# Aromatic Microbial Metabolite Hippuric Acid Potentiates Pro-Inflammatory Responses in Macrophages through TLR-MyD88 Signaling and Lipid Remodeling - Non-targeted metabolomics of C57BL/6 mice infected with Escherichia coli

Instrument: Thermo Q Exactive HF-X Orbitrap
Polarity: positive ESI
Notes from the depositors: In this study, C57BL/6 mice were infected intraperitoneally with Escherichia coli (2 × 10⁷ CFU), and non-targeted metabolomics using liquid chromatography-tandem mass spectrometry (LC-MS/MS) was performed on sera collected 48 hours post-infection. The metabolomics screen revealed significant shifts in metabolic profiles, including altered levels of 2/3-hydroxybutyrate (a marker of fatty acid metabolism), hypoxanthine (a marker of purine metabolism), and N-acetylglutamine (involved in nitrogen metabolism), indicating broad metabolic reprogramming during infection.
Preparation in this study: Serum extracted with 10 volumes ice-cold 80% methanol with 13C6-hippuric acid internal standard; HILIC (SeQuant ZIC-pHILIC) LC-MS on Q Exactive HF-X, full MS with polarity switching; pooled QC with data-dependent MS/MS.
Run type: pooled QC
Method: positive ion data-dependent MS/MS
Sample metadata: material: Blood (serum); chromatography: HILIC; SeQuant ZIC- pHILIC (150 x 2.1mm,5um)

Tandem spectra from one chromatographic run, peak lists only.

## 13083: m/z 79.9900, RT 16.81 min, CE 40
53.0389 <100> 63.9980 <64> 72.9968 <54>

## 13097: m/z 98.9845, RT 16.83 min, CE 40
71.0492 <2> 81.0450 <2> 98.9845 <100>

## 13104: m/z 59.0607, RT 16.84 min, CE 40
59.0608 <100>

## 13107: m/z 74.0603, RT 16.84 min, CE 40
56.0499 <2> 74.0603 <100>

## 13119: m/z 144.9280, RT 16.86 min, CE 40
74.2667 <62> 75.1397 <55> 80.6856 <66> 87.3760 <70> 121.9661 <100> 130.9479 <63> 134.2666 <68>

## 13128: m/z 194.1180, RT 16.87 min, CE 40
71.0733 <4> 72.0810 <27> 98.9844 <16> 123.0113 <12> 135.0446 <3> 158.9610 <55> 176.9717 <100> 194.1151 <4>

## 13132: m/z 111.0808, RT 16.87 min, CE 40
55.0546 <33> 69.0700 <47> 70.0654 <41> 82.0529 <20> 83.0603 <20> 88.0043 <18> 91.0540 <17> 93.0701 <20> 111.0807 <100>

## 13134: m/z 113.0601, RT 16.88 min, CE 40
67.0545 <92> 68.8837 <32> 70.0653 <40> 95.0857 <33> 96.0813 <30> 113.0600 <100>

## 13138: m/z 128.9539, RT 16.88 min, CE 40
62.0821 <8> 62.9820 <22> 69.0702 <13> 83.0859 <13> 100.0392 <8> 128.9539 <100>

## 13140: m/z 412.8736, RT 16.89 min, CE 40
91.9721 <7> 140.8978 <7> 214.9272 <18> 236.9100 <100> 394.8539 <13>

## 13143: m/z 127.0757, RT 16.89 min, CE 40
66.9771 <52> 81.0702 <91> 88.0675 <52> 109.0651 <91> 127.0736 <100>

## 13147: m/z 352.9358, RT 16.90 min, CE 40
98.9845 <16> 158.9611 <47> 176.9717 <100>

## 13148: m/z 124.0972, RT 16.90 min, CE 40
95.0398 <100>

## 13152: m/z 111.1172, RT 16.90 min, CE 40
55.0547 <100> 69.0701 <70> 70.0655 <61> 82.0528 <49> 83.0604 <60> 93.0703 <42>

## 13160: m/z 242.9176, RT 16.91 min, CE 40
94.0115 <2> 106.0052 <3> 224.9071 <91> 242.9176 <100>

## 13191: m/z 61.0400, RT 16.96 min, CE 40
61.0399 <100>

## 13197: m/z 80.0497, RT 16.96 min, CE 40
53.0389 <2> 80.0496 <100>

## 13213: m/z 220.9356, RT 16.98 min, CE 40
202.9249 <100> 206.1624 <3> 220.9354 <54>

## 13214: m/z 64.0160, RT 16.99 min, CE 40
54.9704 <98> 55.7148 <100> 56.1777 <100>

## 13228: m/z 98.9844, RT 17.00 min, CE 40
82.0291 <2> 98.9844 <100>

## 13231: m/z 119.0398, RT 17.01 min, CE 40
59.0688 <16> 59.0729 <12> 60.0767 <22> 91.0546 <100>

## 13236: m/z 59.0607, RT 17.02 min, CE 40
59.0607 <100>

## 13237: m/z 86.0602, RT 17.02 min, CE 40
69.0338 <4> 86.0602 <100>

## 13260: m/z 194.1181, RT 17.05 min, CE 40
71.0733 <3> 72.0810 <23> 98.9845 <14> 123.0113 <9> 135.0444 <3> 158.9611 <52> 176.9717 <100> 194.1153 <4>

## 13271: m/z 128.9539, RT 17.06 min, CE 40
62.9822 <16> 69.0247 <11> 82.9323 <12> 83.0857 <17> 104.9710 <12> 114.0769 <11> 117.9992 <12> 128.9538 <100>

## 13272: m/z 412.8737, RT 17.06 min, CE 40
90.0465 <10> 144.1151 <13> 214.9282 <26> 236.9098 <100> 246.9397 <11> 323.1835 <11> 354.0477 <12> 394.8528 <15>

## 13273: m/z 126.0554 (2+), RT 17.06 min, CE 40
108.0444 <33> 126.0557 <100> 172.4496 <13>

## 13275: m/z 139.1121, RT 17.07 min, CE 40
94.6172 <34> 111.0923 <100> 115.9777 <36> 116.3821 <39>

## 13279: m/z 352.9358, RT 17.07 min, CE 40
98.9845 <15> 158.9612 <47> 176.9718 <100>

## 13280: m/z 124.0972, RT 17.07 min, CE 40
51.8976 <100>

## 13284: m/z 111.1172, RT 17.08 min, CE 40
55.0181 <31> 55.0546 <70> 69.0702 <100> 70.0655 <54> 83.0606 <69> 88.0038 <41> 93.0699 <40>

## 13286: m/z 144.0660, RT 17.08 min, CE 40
57.6961 <100> 65.4338 <83> 80.2087 <95>

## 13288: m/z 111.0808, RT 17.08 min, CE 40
55.0546 <40> 69.0701 <46> 70.0653 <35> 82.0525 <14> 83.0604 <40> 88.0048 <15> 93.0697 <17> 106.9086 <15> 111.0806 <100>

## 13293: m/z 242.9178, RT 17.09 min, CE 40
57.9667 <4> 64.9207 <3> 192.1397 <4> 224.9070 <87> 242.9177 <100>

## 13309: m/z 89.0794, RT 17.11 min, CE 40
71.0688 <24> 72.0447 <51> 89.0792 <100>

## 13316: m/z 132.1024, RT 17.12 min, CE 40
102.5905 <100>

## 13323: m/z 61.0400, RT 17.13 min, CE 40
61.0400 <100>

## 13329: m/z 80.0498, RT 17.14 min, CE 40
53.0390 <1> 65.0014 <1> 80.0497 <100>

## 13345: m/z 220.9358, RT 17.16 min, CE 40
202.9252 <100> 206.1624 <3> 220.9359 <52>

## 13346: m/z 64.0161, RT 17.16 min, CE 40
55.6917 <100>
